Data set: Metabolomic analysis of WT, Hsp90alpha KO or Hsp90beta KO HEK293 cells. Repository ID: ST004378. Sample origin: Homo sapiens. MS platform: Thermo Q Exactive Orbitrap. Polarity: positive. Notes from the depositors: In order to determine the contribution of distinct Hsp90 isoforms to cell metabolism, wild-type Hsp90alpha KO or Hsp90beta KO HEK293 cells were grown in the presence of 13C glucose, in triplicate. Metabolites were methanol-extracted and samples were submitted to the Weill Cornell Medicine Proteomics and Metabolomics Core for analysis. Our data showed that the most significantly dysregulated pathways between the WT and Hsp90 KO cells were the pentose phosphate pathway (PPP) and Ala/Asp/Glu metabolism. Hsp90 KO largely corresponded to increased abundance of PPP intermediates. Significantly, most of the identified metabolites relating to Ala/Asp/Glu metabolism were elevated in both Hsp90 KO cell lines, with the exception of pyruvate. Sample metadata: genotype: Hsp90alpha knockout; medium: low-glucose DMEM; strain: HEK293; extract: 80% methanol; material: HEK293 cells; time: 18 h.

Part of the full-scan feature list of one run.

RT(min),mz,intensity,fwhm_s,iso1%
1.84,706.537,7.4e4,14,-
1.84,428.321,6.1e4,18,-
1.84,718.572,4.4e4,10,-
1.84,409.174,4.3e4,17,-
1.84,89.059,4.2e4,14,-
1.84,557.346,4.0e4,11,-
1.84,365.217,3.6e4,12,-
1.84,227.127,3.6e4,11,-
1.84,904.588,3.5e4,10,-
1.84,340.269,3.3e4,10,-
1.86,404.206,3.9e5,17,-
1.86,387.192,3.5e5,17,23
1.86,338.217,2.2e5,14,-
1.86,703.573,1.4e5,15,53
1.86,370.280,1.0e5,12,33
1.86,352.232,7.3e4,14,-
1.86,388.183,6.6e4,16,-
1.86,527.660,4.7e4,16,-
1.86,701.558,4.3e4,16,-
1.86,103.072,4.3e4,7,-
1.86,782.471,3.7e4,16,-
1.86,745.556,3.4e4,7,-
1.86,752.554,3.3e4,9,-
1.88,280.175,8.9e4,14,-
1.88,354.327,6.0e4,13,-
1.88,434.243,4.3e4,18,-
1.88,412.253,4.2e4,5,-
1.88,263.148,3.9e4,11,-
1.88,718.536,3.9e4,18,-
1.88,187.096,3.2e4,62,-
1.90,404.219,1.9e5,16,25
1.90,324.201,1.6e5,14,-
1.90,326.254,9.3e4,14,-
1.90,738.446,7.9e4,15,60
1.90,368.228,6.8e4,15,-
1.90,294.191,5.2e4,16,-
1.90,224.546,3.6e4,12,-
1.90,428.274,3.5e4,15,-
1.92,284.185,2.9e5,15,18
1.92,387.179,2.7e5,17,-
